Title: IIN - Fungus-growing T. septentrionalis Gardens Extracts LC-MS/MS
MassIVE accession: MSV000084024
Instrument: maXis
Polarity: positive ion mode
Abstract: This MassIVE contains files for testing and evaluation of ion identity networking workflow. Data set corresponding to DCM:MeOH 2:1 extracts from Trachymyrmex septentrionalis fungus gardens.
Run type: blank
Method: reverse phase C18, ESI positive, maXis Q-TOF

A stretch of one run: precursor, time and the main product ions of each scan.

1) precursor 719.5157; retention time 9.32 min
195.0033,100
453.2345,32
454.2178,12
523.4532,20
523.4957,20
579.3370,21
579.4005,9
593.3945,23
717.4146,9
717.4742,11

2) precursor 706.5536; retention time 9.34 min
299.2588,25
537.4561,29
551.4835,100
552.4966,23
552.5262,43
563.4510,30
563.5048,48
564.4963,36
565.5182,29
579.3810,23

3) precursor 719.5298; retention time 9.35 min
195.0041,100
327.0804,18
328.0861,7
453.1682,8
453.2143,26
523.4907,8
524.4860,8
579.3680,14
593.3737,15
717.4212,9

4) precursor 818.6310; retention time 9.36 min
155.0034,56
178.0668,60
184.0933,63
334.1519,79
418.3059,62
464.2299,71
524.4832,69
594.3067,83
706.5091,100
815.4831,62

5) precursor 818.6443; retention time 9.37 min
101.0638,48
155.0559,50
352.0970,48
418.2132,87
418.2396,51
523.4487,65
594.4582,74
662.5197,54
706.4532,60
706.5125,100

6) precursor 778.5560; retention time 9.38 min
327.0747,12
453.2144,19
467.2235,16
579.3550,23
580.3488,11
593.3829,24
594.3741,9
719.5193,100
720.5105,45
741.5035,12

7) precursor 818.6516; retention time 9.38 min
260.1995,27
299.2382,25
306.1315,33
550.4102,32
576.2996,26
594.3873,28
662.5377,36
706.5007,100
706.5710,29
707.5400,31

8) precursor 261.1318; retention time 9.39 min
142.0503,11
148.0790,14
151.8590,17
171.1293,10
190.0654,9
227.8711,8
261.1297,100

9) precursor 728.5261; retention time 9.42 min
96.0912,14
97.1043,22
120.9716,22
135.1190,16
164.0136,15
194.9607,22
195.0042,100
198.9747,14
537.5066,23
589.5276,15

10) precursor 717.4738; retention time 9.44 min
111.1229,7
195.0079,100
196.0088,11
327.0847,11
453.2272,19
467.2534,8
523.4827,15
579.3749,6
593.4059,11
717.4798,9

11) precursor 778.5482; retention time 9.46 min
327.0864,16
453.2306,21
454.2073,13
579.3739,32
593.3838,37
593.4319,14
594.3785,21
719.5161,100
719.5845,14
720.5170,35

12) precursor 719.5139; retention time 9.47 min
123.1208,12
195.0059,100
195.0813,15
327.0724,11
453.2219,20
453.2666,12
524.4858,12
717.4346,12
717.4816,13
717.5565,12

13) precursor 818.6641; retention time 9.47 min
126.0930,10
209.0877,13
230.9283,10
418.2479,11
478.1594,11
594.4184,12
706.5269,18
706.5582,17
707.5568,15
818.6755,100

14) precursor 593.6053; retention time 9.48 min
282.2638,8
309.3259,32
310.3066,100
310.3720,25
311.3056,21
311.3723,11
312.3292,8
327.3257,15
328.3080,6
328.3786,8

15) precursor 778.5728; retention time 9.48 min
453.2146,16
453.2411,15
579.4444,17
593.3943,55
594.4074,26
719.5128,55
719.5625,100
719.6651,19
720.5256,24
720.5719,33

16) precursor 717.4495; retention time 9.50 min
194.9612,10
195.0078,100
195.0473,50
196.0088,12
523.5135,9
523.5259,10
523.6074,11
524.5078,11
537.5161,9
593.3605,11

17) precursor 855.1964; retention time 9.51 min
342.0421,39
355.0502,100
355.0861,66
356.0458,67
356.0976,48
357.0554,58
357.0881,49
358.0548,42
358.9956,39
373.0904,38

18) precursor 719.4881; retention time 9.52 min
194.9677,16
195.0056,100
299.2653,10
327.0778,14
453.2292,9
523.4788,20
593.3886,26
594.3851,10
717.4598,10
717.5023,13

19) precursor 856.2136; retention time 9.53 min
207.0496,51
270.0119,33
301.0401,38
355.0636,80
356.0552,60
357.0835,100
358.0596,34
358.1058,38
371.0870,35
431.0422,37

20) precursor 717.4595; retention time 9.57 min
195.0018,100
195.0757,5
327.0760,7
453.2088,8
523.4504,14
524.4872,7
575.4905,6
579.3602,8
593.3743,18
714.5094,5

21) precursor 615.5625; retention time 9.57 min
152.1703,100
163.0794,69
193.1414,67
238.1661,64
335.0746,85
339.2121,74
359.1506,66
477.9728,65
557.9940,73
565.4418,77

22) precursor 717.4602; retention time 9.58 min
120.9644,7
195.0031,100
327.0908,10
523.4614,22
523.5306,7
524.4759,8
545.4421,7
579.3678,8
593.3966,14
717.4641,13

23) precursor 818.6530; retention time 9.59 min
98.0797,73
135.1186,55
147.1084,63
207.0013,54
278.1216,50
355.0729,83
447.2679,58
594.4065,100
706.5110,88
707.5211,76

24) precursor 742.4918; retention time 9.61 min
95.0772,24
195.0051,45
196.0274,17
198.9769,24
299.2530,25
523.4595,19
524.4964,17
551.5071,17
739.4554,19
742.4933,100

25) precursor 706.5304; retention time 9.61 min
123.1208,25
156.0384,22
191.2096,21
194.9951,24
537.4982,22
551.4897,100
552.4341,21
552.5373,34
553.4174,22
564.5029,26

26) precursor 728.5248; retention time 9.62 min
95.0988,11
109.0997,11
195.0026,100
195.0656,14
225.2225,17
537.4639,17
537.5405,27
551.5112,18
559.4566,11
563.4893,11

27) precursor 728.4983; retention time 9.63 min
120.9563,26
133.0854,22
194.9881,100
195.0383,43
371.1428,27
537.4432,22
559.4503,25
589.5928,33
590.4404,22
671.3912,34

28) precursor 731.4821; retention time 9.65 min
97.1053,8
127.0963,9
151.1580,10
176.9773,12
184.0974,10
194.9964,100
196.0100,11
537.4855,19
538.5045,13
539.5108,9

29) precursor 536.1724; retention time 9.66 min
147.0716,20
149.0478,39
167.0584,20
223.0670,17
239.0967,17
281.0567,77
282.0591,25
299.0678,100
300.0690,30
326.9706,28

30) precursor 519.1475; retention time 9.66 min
147.0667,55
149.0370,46
149.0493,43
167.0618,54
281.0469,95
282.0295,33
282.0557,33
283.0407,30
299.0627,100
344.9813,36

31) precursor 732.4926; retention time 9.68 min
95.0886,14
95.1125,14
120.9699,33
194.9901,100
195.0419,25
475.2635,14
537.4434,18
537.4906,15
538.4752,24
552.5025,14

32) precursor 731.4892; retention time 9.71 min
95.0810,15
97.0991,13
194.9936,100
195.0169,85
314.3173,13
537.4598,18
538.4405,13
589.5007,18
591.5843,14
728.4555,14

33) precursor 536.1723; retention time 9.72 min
221.0783,21
281.0486,51
282.0602,28
283.0627,21
299.0682,100
300.0741,23
363.7771,21
363.8070,21
453.7833,30
534.4630,20

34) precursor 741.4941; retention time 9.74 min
124.9429,6
170.9793,6
195.0030,28
198.9754,18
523.4626,17
524.4738,7
551.4864,7
681.2796,7
739.4381,24
741.4872,100

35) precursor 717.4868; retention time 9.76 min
195.0115,100
196.0012,11
453.1486,7
523.4099,9
523.4648,13
523.5377,13
524.4266,8
593.3446,9
593.3888,7
717.4880,13

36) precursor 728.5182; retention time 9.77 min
109.0919,22
195.0052,100
198.9616,27
299.2776,21
537.4172,30
537.4757,25
537.5162,21
551.4253,19
551.5176,48
573.6265,22

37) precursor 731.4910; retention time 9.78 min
136.1183,11
195.0059,100
195.0392,13
537.4548,19
537.5265,16
538.5161,15
551.5302,12
589.4962,11
671.4788,10
731.4894,11

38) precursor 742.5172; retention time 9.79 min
195.0074,53
198.9786,31
299.2562,45
497.2194,22
524.4678,31
551.5142,22
739.4742,55
740.1280,27
740.4688,26
742.5076,100

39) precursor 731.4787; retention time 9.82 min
151.0197,13
194.9942,89
195.0127,100
195.9816,18
419.2409,15
537.4224,13
537.4874,20
551.5742,13
553.4905,12
731.4832,29

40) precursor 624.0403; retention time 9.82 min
331.9616,2
393.9774,3
415.9808,2
456.0016,3
476.0154,4
478.0057,6
540.0327,18
558.0434,5
622.0559,100
622.2260,5

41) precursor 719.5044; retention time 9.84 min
111.1217,6
195.0033,100
196.0103,14
467.2231,12
523.4864,16
524.5122,8
579.3486,8
593.3829,14
717.4417,10
717.4992,8

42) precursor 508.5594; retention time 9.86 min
205.0426,9
254.2765,11
256.2703,23
282.2745,18
340.3702,11
383.2004,9
412.3377,9
421.2175,16
506.5449,10
508.5520,100

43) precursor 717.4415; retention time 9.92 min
164.0123,5
195.0094,100
523.4940,12
524.4739,4
524.5151,4
563.4688,3
573.5096,3
579.3781,7
594.4107,3
673.4783,3

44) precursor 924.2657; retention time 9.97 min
223.0651,25
285.0087,22
299.0648,29
341.0150,31
355.0750,100
356.0677,38
357.0802,21
359.0344,36
371.1194,29
429.0968,32

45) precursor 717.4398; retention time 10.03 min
191.2107,8
195.0070,100
523.4058,13
523.4642,9
523.5074,11
523.5731,10
524.4885,8
546.6028,8
593.4149,8
717.4471,48

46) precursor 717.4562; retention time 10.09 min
176.9916,8
195.0043,100
270.0703,5
401.2325,7
523.3965,11
523.4269,12
523.4651,13
523.6110,7
524.4194,12
631.0192,6

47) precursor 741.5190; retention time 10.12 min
171.0469,20
194.9945,43
195.0130,24
198.9666,100
216.9786,27
523.4417,23
739.4344,41
739.4870,64
739.5219,48
741.5251,54

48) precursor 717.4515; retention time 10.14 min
194.9362,11
194.9958,100
493.2184,7
523.4215,15
523.4547,14
524.4340,11
545.4401,9
546.4341,11
715.4901,7
717.4587,25

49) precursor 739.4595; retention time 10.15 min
144.9240,14
198.9740,100
216.9792,21
287.1925,16
523.4459,27
523.4886,17
575.4885,16
610.1308,14
737.5066,23
739.4611,77

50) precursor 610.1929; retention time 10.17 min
221.0880,50
239.0840,26
266.9863,36
281.0530,33
285.0125,42
299.0499,60
355.0687,100
355.1096,48
355.1470,27
356.0712,31

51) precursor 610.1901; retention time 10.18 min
149.0452,24
167.0556,30
221.0835,37
239.0950,47
267.0047,29
281.0545,35
285.0116,43
299.0645,50
355.0709,100
356.0757,48

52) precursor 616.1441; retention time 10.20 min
221.0882,66
222.0959,69
223.0923,69
269.0047,78
285.0626,60
288.0193,98
356.0767,68
357.0848,100
358.1293,73
359.0764,81

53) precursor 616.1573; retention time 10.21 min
167.0588,31
222.0751,26
269.9856,23
270.9883,24
286.9792,37
356.0827,41
357.0705,81
358.0217,23
358.0767,100
359.1060,23

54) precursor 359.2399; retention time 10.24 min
173.9643,15
194.0405,17
300.1977,19
315.1217,13
357.2572,15
359.2418,100

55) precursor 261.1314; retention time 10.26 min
145.0765,13
162.9975,4
164.0847,7
176.1303,7
188.0023,6
192.8704,4
201.0337,9
217.0463,7
261.1301,100

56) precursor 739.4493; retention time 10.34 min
198.9781,71
299.2551,17
315.2400,14
479.2122,12
497.2337,9
497.2812,10
665.4364,11
668.1096,10
737.4886,18
739.4451,100

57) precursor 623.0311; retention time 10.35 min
331.9553,15
393.9673,28
413.9763,18
455.9824,12
475.9979,24
477.9907,38
540.0051,92
541.0151,24
558.0228,37
623.0248,100

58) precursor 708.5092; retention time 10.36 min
439.2137,11
495.2710,85
496.2763,18
551.3297,100
552.3217,34
553.3350,9
607.3923,58
608.3921,31
663.4584,26
664.4536,14

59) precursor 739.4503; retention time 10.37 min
115.9672,16
198.9759,85
216.9855,13
281.2237,10
287.1938,13
290.2136,11
498.3951,12
523.4662,12
537.0360,12
739.4502,100

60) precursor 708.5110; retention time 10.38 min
439.1992,15
495.2633,100
496.2714,29
537.4866,8
551.3309,88
552.3307,27
607.3897,70
608.3854,22
663.4545,31
664.4531,21

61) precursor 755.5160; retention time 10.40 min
198.9726,65
216.9846,28
256.1154,18
272.9504,17
537.4929,18
579.9927,17
685.4517,32
721.4042,18
753.4620,66
755.5200,100

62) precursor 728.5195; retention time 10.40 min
97.0858,5
128.9814,7
195.0047,37
537.4956,10
538.4932,6
573.4919,7
671.4583,11
685.4376,100
686.4394,79
687.4522,18

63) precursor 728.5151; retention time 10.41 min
195.0037,80
538.4854,18
551.4911,20
573.4854,12
593.3655,9
671.4689,13
685.4323,100
686.4009,20
686.4460,60
687.4561,11

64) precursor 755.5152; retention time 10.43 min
176.9884,17
198.9773,100
216.9922,16
287.2080,15
304.0105,17
330.0357,16
537.4957,15
735.4688,19
753.4844,62
755.5050,66

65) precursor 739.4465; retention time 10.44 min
198.9729,69
216.9889,12
287.2059,13
475.2283,11
475.4087,10
497.2374,14
566.3964,10
735.4376,13
737.5161,16
739.4508,100

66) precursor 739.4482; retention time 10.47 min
116.1087,13
176.9893,14
198.9739,66
287.1993,14
525.4811,16
709.6139,13
737.4833,15
737.5059,15
737.5798,18
739.4445,100

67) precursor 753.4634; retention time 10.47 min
137.0161,24
198.9712,100
217.1054,16
472.2490,16
559.5276,16
599.4617,17
617.5095,16
693.4310,17
750.1789,16
753.4618,99

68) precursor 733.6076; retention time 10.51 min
176.9957,9
195.0042,100
537.4877,8
538.4813,7
701.5187,9
701.5759,59
702.5983,21
703.5800,13
731.4847,7
733.6097,31

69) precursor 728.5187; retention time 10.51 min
195.0045,100
196.0055,12
537.4842,19
551.4987,28
552.4998,8
573.4843,11
575.5016,9
671.4672,20
685.4405,28
686.4330,15

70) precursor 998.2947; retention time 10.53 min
281.0533,15
285.0105,19
299.0643,15
355.0716,100
356.0724,32
359.0320,39
371.1023,34
429.0855,19
430.0924,18
445.1235,18

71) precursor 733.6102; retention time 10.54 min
137.0598,9
195.0037,100
466.2340,9
537.4869,14
701.5099,10
701.5930,60
702.5936,21
703.5890,20
731.4777,15
733.6060,35

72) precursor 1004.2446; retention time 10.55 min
285.0223,8
299.0671,9
341.0176,11
355.0705,16
356.0704,10
357.0764,13
359.0346,12
371.1075,14
430.0840,10
1004.2444,100

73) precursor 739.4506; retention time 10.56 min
195.0036,9
198.9762,100
242.1419,13
423.1923,20
475.2487,13
497.2288,10
523.4556,12
524.4730,10
736.4492,9
739.4534,76

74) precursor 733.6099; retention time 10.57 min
189.1588,6
195.0034,100
196.0117,12
299.2531,7
537.4897,9
701.5823,58
702.5891,29
703.5910,8
731.4778,12
733.6136,37

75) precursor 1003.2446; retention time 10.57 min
149.0344,19
225.0467,24
281.0447,20
285.0041,18
299.1045,19
300.0672,21
355.0668,20
359.0238,18
786.0060,18
1003.2409,100

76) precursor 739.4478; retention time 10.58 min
198.9722,62
216.9905,15
230.9919,9
287.1917,13
475.2430,11
497.2305,11
523.4834,10
736.4735,13
737.4803,11
739.4465,100

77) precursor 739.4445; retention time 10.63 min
95.0871,10
198.9768,100
216.9373,11
216.9810,30
218.9906,9
287.1948,17
457.5396,9
736.5101,12
737.4978,13
739.4466,86

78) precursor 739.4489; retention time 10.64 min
198.9774,82
216.9842,11
265.2610,7
423.2080,8
475.2515,18
497.2272,12
523.4712,9
735.4495,7
736.4793,9
739.4424,100

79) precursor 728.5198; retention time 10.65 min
125.1324,13
195.0025,100
250.8657,11
322.9710,12
326.2176,11
537.4908,34
551.5029,14
683.3188,10
685.4286,17
726.5143,13

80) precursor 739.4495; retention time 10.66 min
153.9852,7
198.9740,42
199.9790,10
216.9851,9
331.2442,8
423.1965,15
475.2455,14
735.4529,7
736.4660,7
739.4558,100

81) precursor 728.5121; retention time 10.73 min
120.9662,14
125.1316,10
195.0039,100
299.2464,12
537.4810,22
551.4940,16
571.0034,9
573.4811,12
686.4319,10
705.5228,10

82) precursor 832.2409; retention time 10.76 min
147.0692,25
167.0636,30
207.0341,22
221.0918,19
225.0454,25
239.0949,44
281.0482,29
355.0723,100
356.0682,33
357.0599,34

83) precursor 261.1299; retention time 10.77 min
159.0798,11
162.9769,6
167.9958,9
175.1130,8
202.8731,7
225.1139,8
230.8691,9
261.1293,100

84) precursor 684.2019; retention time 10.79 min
149.0428,29
221.0813,31
299.0602,33
341.0150,59
355.0714,41
359.0254,94
360.0265,21
400.9890,25
429.0876,100
430.0854,33

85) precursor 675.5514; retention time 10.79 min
146.9888,13
316.2373,13
587.5499,13
652.9495,13
671.9478,14
672.5952,16
673.4283,14
673.6616,26
674.0391,16
675.5546,100

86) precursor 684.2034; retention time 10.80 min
207.0382,45
225.0396,53
239.0974,51
286.0086,36
299.0628,40
341.0188,100
342.0182,30
355.0714,48
359.0302,91
429.0873,59

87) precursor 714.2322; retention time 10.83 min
120.9668,13
137.1390,10
165.1690,9
186.9065,8
195.0045,100
245.1118,8
319.2237,51
320.2265,15
523.4781,24
603.3350,9

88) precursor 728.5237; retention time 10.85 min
195.0034,100
299.2575,12
551.5048,15
552.5038,21
553.5057,13
574.4971,13
671.4646,36
686.4198,21
706.1582,12
706.4592,15

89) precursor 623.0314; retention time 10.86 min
287.9465,17
352.9460,24
393.9668,41
415.9758,49
455.9769,39
476.0023,31
477.9899,39
540.0021,100
558.0161,58
623.0280,82

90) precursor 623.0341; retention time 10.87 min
331.9589,11
393.9724,22
413.9799,19
415.9712,16
455.9868,19
477.9841,19
478.9784,13
540.0089,83
558.0155,21
623.0312,100

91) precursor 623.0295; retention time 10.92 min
332.9468,17
393.9702,34
415.9784,16
455.9873,18
475.9956,21
477.9848,47
540.0057,72
541.0033,15
558.0206,31
623.0298,100

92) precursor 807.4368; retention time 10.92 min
146.9843,16
199.9765,20
203.1432,15
287.1927,17
447.9959,15
736.4662,15
737.4844,18
739.4500,100
740.4405,34
768.9910,17

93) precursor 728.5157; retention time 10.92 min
109.1017,9
111.1183,11
137.1345,9
147.0306,8
195.0033,100
198.9753,10
249.1138,8
320.8674,10
573.4921,17
685.4318,9

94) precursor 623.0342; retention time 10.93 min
268.9334,16
393.9654,15
415.9778,15
455.9805,19
475.9955,33
477.9911,33
540.0095,100
558.0125,31
558.0530,15
623.0306,81

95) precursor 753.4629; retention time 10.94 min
132.9996,15
196.1393,15
198.9781,86
301.1692,17
319.2376,15
475.2382,16
537.4882,20
750.4752,14
751.4441,15
753.4613,100

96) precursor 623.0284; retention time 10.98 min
237.2122,11
246.9209,12
331.9534,12
393.9785,21
455.9878,20
475.9931,21
477.9879,35
540.0073,89
541.0115,24
623.0287,100

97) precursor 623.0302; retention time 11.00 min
331.9601,22
393.9748,34
455.9908,35
475.9981,32
477.9846,27
478.9875,33
540.0037,81
558.0176,51
559.0180,19
623.0354,100

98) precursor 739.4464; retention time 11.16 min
95.0898,13
198.9769,74
200.9835,11
216.9886,12
287.1936,17
413.2648,9
423.1931,9
523.4920,11
607.0054,9
739.4530,100

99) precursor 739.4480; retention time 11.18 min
176.9981,11
195.0074,9
198.9718,54
216.9825,11
239.2383,8
401.1772,8
423.1850,11
736.4929,8
737.6110,11
739.4439,100

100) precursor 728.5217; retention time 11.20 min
195.0062,100
321.2535,17
537.4944,20
551.4965,45
574.4822,29
671.4738,17
705.9901,21
725.4881,33
726.1467,44
726.4830,17
